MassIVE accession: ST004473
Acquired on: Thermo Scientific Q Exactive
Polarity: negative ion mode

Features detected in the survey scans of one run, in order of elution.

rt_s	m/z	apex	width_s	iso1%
604	147.022	4.0e4	10	-
606	130.061	4.6e4	5	-
609	145.014	5.7e4	14	-
609	141.082	5.0e4	4	-
609	140.954	5.0e4	4	-
610	130.061	4.1e4	2	-
611	131.035	2.4e5	23	-
611	179.056	4.2e4	34	-
611	130.061	4.5e4	5	-
612	94.951	6.4e4	17	-
612	140.964	1.9e5	5	-
612	208.985	8.5e4	6	-
612	180.067	5.8e4	19	-
612	206.010	4.6e4	6	-
613	255.088	7.0e4	7	-
614	95.010	6.4e4	15	-
615	141.071	1.9e5	4	-
615	155.063	6.8e4	17	-
615	147.023	4.0e4	14	-
615	119.077	9.9e4	4	-
615	140.953	5.8e4	8	-
615	114.936	3.8e4	7	-
616	141.082	4.6e4	2	-
617	119.077	9.0e4	4	-
617	130.060	4.8e4	2	-
619	140.964	1.8e5	9	-
619	118.994	9.1e4	9	-
619	94.951	6.7e4	9	-
619	207.945	1.5e5	171	-
619	175.025	7.9e4	16	-
619	130.060	4.1e4	3	-
620	141.069	1.8e5	4	-
620	140.962	1.4e5	2	-
620	115.004	8.3e4	10	-
622	114.936	3.9e4	6	-
622	119.075	7.6e4	5	-
622	155.062	6.0e4	5	-
622	130.061	3.9e4	4	-
623	175.061	2.0e5	25	11
623	141.069	1.3e5	1	-
624	154.940	6.7e4	9	-
625	129.019	2.1e5	12	-
625	85.029	2.3e5	20	-
625	196.025	6.8e4	9	-
626	141.070	1.8e5	9	-
626	119.076	8.5e4	5	-
626	155.063	6.9e4	10	-
626	95.010	6.9e4	10	-
626	119.947	4.2e4	73	-
627	130.060	4.3e4	1	-
628	141.082	4.8e4	7	-
628	130.061	4.7e4	6	-
628	217.035	4.0e4	9	-
629	154.941	6.9e4	5	-
629	146.054	5.1e4	11	-
630	187.061	1.4e5	10	12
630	119.077	8.5e4	9	-
630	107.036	4.2e4	2	-
630	224.041	3.8e4	10	-
630	141.067	4.4e4	5	-
630	145.051	7.3e5	12	-
630	140.954	4.7e4	8	-
631	99.045	2.9e5	9	-
631	228.932	2.1e5	241	-
631	111.009	1.5e5	9	-
632	189.040	1.8e5	11	-
632	355.920	3.8e4	89	-
633	140.953	5.3e4	8	-
633	140.963	1.8e5	4	-
633	118.994	8.9e4	7	-
633	154.940	6.7e4	2	-
634	94.951	7.1e4	7	-
635	141.071	1.8e5	4	-
635	95.010	6.7e4	5	-
635	155.064	6.6e4	4	-
637	206.950	7.0e4	187	-
638	140.964	1.8e5	5	-
638	118.994	8.6e4	5	-
638	154.940	6.7e4	6	-
638	140.953	5.6e4	10	-
638	396.348	4.0e4	86	-
639	141.082	4.0e4	3	-
640	141.071	1.8e5	3	-
640	119.076	9.6e4	12	-
640	95.010	7.2e4	15	-
640	155.063	7.0e4	15	-
641	188.939	1.7e5	186	-
641	182.989	8.4e4	93	-
641	134.973	7.1e4	97	-
642	105.046	3.8e4	82	-
642	159.030	4.6e4	17	-
642	130.061	4.7e4	11	-
643	244.906	4.1e4	186	-
644	88.049	4.0e4	10	-
644	153.017	4.6e4	11	-
644	113.024	1.9e5	14	-
644	187.025	7.0e4	8	-
645	87.045	7.7e5	13	-
645	140.954	5.4e4	2	-
647	176.984	2.1e5	164	-
647	141.070	1.8e5	3	-
647	131.082	1.2e5	9	-
647	130.061	4.1e4	3	-
647	173.009	5.0e5	9	6
647	129.019	2.4e5	12	6
648	247.938	4.7e4	164	-
650	130.061	4.0e4	3	-
651	243.062	4.5e4	10	-
652	141.071	1.7e5	4	-
652	162.960	2.9e5	245	-
652	204.913	5.6e4	181	-
652	130.061	4.0e4	3	-
653	140.964	1.8e5	6	-
653	118.994	8.7e4	4	-
654	145.051	5.2e5	10	7
654	118.994	8.4e4	3	-
654	94.951	6.7e4	4	-
655	119.077	8.9e4	5	-
657	140.962	1.4e5	3	-
657	154.938	5.5e4	3	-
657	173.045	1.2e5	9	-
657	141.070	1.8e5	1	-
657	95.010	7.1e4	3	-
657	155.064	6.8e4	6	-
659	94.951	6.8e4	3	-
659	154.940	6.6e4	3	-
659	130.061	4.8e4	6	-
661	141.070	1.8e5	5	-
661	119.076	8.9e4	5	-
662	130.061	4.3e4	6	-
662	140.962	1.6e5	5	-
662	118.993	8.2e4	5	-
664	138.971	5.5e4	10	-
664	248.973	4.7e4	135	-
666	94.951	7.0e4	7	-
666	140.964	1.9e5	5	-
666	118.994	8.8e4	7	-
666	154.940	6.9e4	7	-
667	141.080	5.6e4	10	-
669	140.964	1.8e5	3	-
669	140.953	5.7e4	9	-
670	141.071	1.8e5	6	-
670	119.077	8.8e4	7	-
670	95.010	6.9e4	10	-
670	155.064	6.9e4	14	-
670	140.963	1.9e5	2	-
671	130.061	4.3e4	5	-
671	125.900	3.8e4	6	-
672	130.060	4.0e4	4	-
674	118.994	9.9e4	7	-
674	94.952	6.1e4	15	-
674	95.011	6.3e4	13	-
676	116.972	5.6e4	2	-
676	106.041	3.9e5	5	-
676	141.082	5.2e4	6	-
676	107.036	4.1e4	5	-
676	91.030	3.8e4	6	-
677	130.061	4.4e4	6	-
678	145.014	5.0e4	42	-
678	116.979	4.9e4	8	-
678	116.973	5.2e4	4	-
679	125.900	4.4e4	5	-
681	117.059	5.8e4	6	-
681	120.067	4.7e4	15	-
681	116.972	5.5e4	2	-
681	135.895	4.6e4	44	-
682	140.964	2.0e5	6	-
682	116.979	7.1e4	2	-
682	154.941	6.8e4	16	-
682	130.061	4.4e4	4	-
682	180.088	3.0e5	28	9
682	181.072	4.3e4	22	-
683	141.071	1.7e5	3	-
683	119.077	9.4e4	13	-
683	179.056	7.8e4	23	-
684	140.962	1.8e5	2	-
684	140.953	5.8e4	5	-
684	141.070	1.9e5	2	-
684	117.059	9.8e4	2	-
684	242.052	4.5e4	20	-
685	74.033	5.0e4	18	-
685	118.023	3.0e5	12	-
685	119.024	5.9e4	10	-
685	99.009	1.2e5	19	-
685	125.900	4.0e4	4	-
686	141.070	2.0e5	1	-
686	140.963	1.9e5	2	-
687	130.061	4.5e4	4	-
688	118.994	9.6e4	2	-
688	94.951	6.1e4	5	-
688	195.906	4.9e4	42	-
688	140.964	2.0e5	2	-
688	154.941	7.0e4	5	-
688	140.953	6.5e4	23	-
688	141.070	2.0e5	3	-
688	117.004	4.3e4	49	-
689	117.060	7.7e4	7	-
689	125.900	3.9e4	8	-
689	116.973	4.8e4	2	-
691	117.061	5.0e4	8	-
692	140.954	5.2e4	4	-
693	140.964	2.1e5	6	-
694	94.952	5.6e4	9	-
694	130.061	5.0e4	5	-
695	140.955	3.9e4	4	-
696	125.900	4.6e4	7	-
697	141.069	1.8e5	7	-
698	130.061	4.6e4	4	-
698	114.056	4.6e4	17	-
698	125.900	4.0e4	5	-
701	130.061	5.0e4	8	-
702	125.900	4.3e4	5	-
702	141.082	5.3e4	10	-
703	141.071	2.1e5	14	-
704	103.040	1.4e5	6	-
707	125.900	3.8e4	7	-
707	130.061	4.6e4	3	-
708	183.984	9.0e4	350	-
709	106.041	5.2e5	1	-
709	107.036	5.7e4	2	-
709	91.030	5.2e4	1	-
709	92.025	3.8e4	5	-
709	119.077	9.5e4	12	-
709	155.064	6.9e4	25	-
709	141.080	6.4e4	26	-
709	95.010	6.0e4	25	-
709	140.964	2.1e5	1	-
709	141.072	1.9e5	4	-
710	130.061	4.3e4	2	-
710	140.963	2.0e5	4	-
710	102.970	8.3e4	6	-
711	141.070	2.1e5	2	-
711	103.037	8.6e4	6	-
711	125.900	4.3e4	11	-
712	141.082	5.1e4	3	-
713	154.939	7.1e4	6	-
713	130.061	4.6e4	2	-
713	140.954	6.4e4	18	-
714	130.061	4.1e4	2	-
715	125.900	4.2e4	13	-
716	130.061	4.3e4	3	-
719	130.061	4.2e4	3	-
719	141.071	2.1e5	9	-
721	106.041	4.6e5	2	-
721	107.036	5.7e4	3	-
721	92.025	4.2e4	2	-
721	91.030	4.2e4	3	-
722	130.061	4.5e4	2	-
724	116.973	5.0e4	123	-
725	141.069	2.0e5	3	-
726	125.900	4.5e4	6	-
727	103.040	1.5e5	43	-
728	130.061	4.5e4	5	-
729	141.082	5.8e4	17	-
731	125.900	4.6e4	15	-
731	140.964	2.1e5	10	-
731	130.061	4.6e4	5	-
734	140.953	6.4e4	15	-
735	130.061	4.4e4	5	-
735	141.080	6.2e4	7	-
736	118.993	1.0e5	4	-
737	123.989	1.4e5	341	-
737	141.069	1.8e5	3	-
737	154.941	6.8e4	27	-
738	140.964	2.1e5	3	-
739	94.952	4.9e4	3	-
740	141.070	2.0e5	4	-
740	119.077	1.1e5	15	-
740	155.064	6.7e4	14	-
740	95.010	5.9e4	14	-
742	140.963	2.0e5	3	-
742	96.960	4.8e5	19	-
743	130.061	4.8e4	6	-
744	125.900	4.4e4	5	-
744	141.071	2.0e5	3	-
745	154.939	6.9e4	8	-
745	141.081	6.3e4	8	-
746	118.995	8.2e4	15	-
746	140.964	1.9e5	2	-
746	94.952	5.5e4	5	-
747	125.900	4.0e4	2	-
748	140.954	5.9e4	3	-
748	154.942	5.4e4	4	-
749	141.069	1.7e5	1	-
750	141.070	2.0e5	4	-
750	155.063	6.5e4	5	-
750	140.953	6.2e4	6	-
752	140.963	2.0e5	10	-
752	130.061	4.4e4	9	-
753	102.056	5.6e4	234	-
753	125.900	4.1e4	5	-
755	118.995	8.3e4	4	-
755	130.061	4.2e4	3	-
755	103.040	1.4e5	6	-
755	125.900	4.4e4	2	-
756	118.993	1.1e5	4	-
756	94.951	6.1e4	4	-
757	141.072	1.9e5	4	-
757	119.077	1.0e5	4	-
757	155.065	6.2e4	4	-
757	95.011	5.6e4	4	-
757	125.900	4.3e4	5	-
759	119.077	9.7e4	6	-
759	272.922	5.5e4	186	-
759	141.071	2.1e5	5	-
759	215.093	4.1e4	22	-
761	130.060	4.6e4	4	-
761	140.953	6.1e4	3	-
762	125.900	4.8e4	5	-
763	155.064	6.2e4	12	-
763	95.011	5.5e4	12	-
763	125.900	4.9e4	3	-
764	103.040	1.5e5	2	-
765	181.009	7.3e5	484	-
766	125.900	5.7e4	3	-
767	209.009	6.5e4	9	-
768	146.046	6.9e4	14	-
769	204.971	3.8e5	446	-
769	125.900	6.2e4	4	-
769	322.968	5.2e4	63	-
769	141.080	6.3e4	20	-
770	88.040	5.6e4	22	-
770	125.900	5.4e4	6	-
771	140.954	6.3e4	9	-
771	231.087	3.9e4	18	-
772	130.061	4.2e4	6	-
772	294.904	8.5e4	221	-
772	368.977	4.8e4	122	-
772	304.061	4.5e4	21	-
773	141.082	5.8e4	8	-
774	141.070	2.3e5	4	-
774	118.985	3.9e4	81	-
775	165.019	2.3e5	73	-
776	140.964	2.3e5	3	-
776	120.987	3.9e4	24	-
776	118.994	1.1e5	7	-
777	267.015	4.2e4	18	-
777	125.900	7.4e4	6	-
777	130.061	4.9e4	5	-
777	217.072	8.8e4	11	-
778	203.056	2.0e5	12	-
779	119.077	1.1e5	10	-
779	125.900	6.9e4	3	-
779	130.060	4.3e4	7	-
779	224.906	3.9e4	13	-
779	225.004	2.5e5	29	-
779	282.948	1.0e5	12	-
779	181.938	5.2e4	11	-
779	201.040	4.0e4	18	-
780	191.056	6.4e4	67	-
780	216.909	3.8e4	8	-
780	141.071	2.0e5	6	-
780	118.942	1.9e5	11	-
780	98.956	1.8e5	13	-
780	276.931	4.8e4	19	-
780	245.067	8.5e4	12	-
780	240.938	6.7e4	15	-
780	98.967	5.2e4	31	-
780	238.892	4.5e4	10	-
780	322.941	4.4e4	14	-
781	189.040	3.5e5	25	8
781	200.945	2.4e5	11	-
781	241.994	2.0e5	12	-
781	178.963	1.1e5	16	-
781	202.026	8.3e4	72	-
781	209.009	8.1e4	9	-
781	306.910	4.1e4	13	-
781	95.011	4.1e4	10	-
781	173.045	4.0e4	54	-
782	96.990	6.5e4	14	-
782	154.942	6.5e4	23	-
782	251.020	5.2e4	9	-
782	94.952	4.4e4	10	-
782	285.923	3.8e4	10	-
784	88.988	3.6e5	52	-
786	175.025	3.0e5	10	-
786	140.953	8.1e4	54	-
786	219.051	7.2e4	47	-
786	157.014	4.6e4	9	-
786	173.009	4.2e4	29	-
788	401.130	1.9e5	9	-
788	341.109	1.2e5	9	-
789	141.070	2.7e5	20	-
789	125.900	1.2e5	23	-
789	74.024	6.6e4	14	-
789	145.062	4.5e4	17	-
789	354.061	4.2e4	10	-
791	123.902	2.7e5	206	-
791	321.088	8.0e4	22	-
791	141.082	7.9e4	25	-
791	121.072	4.4e4	88	-
793	256.010	4.1e4	10	-
794	119.076	1.3e5	37	-
794	198.988	5.9e4	10	-
796	220.996	5.4e4	66	-
796	410.988	4.6e4	78	-
796	261.062	4.5e4	20	-
798	299.006	1.6e5	55	-
798	381.009	7.1e4	37	-
798	74.024	6.9e4	27	-
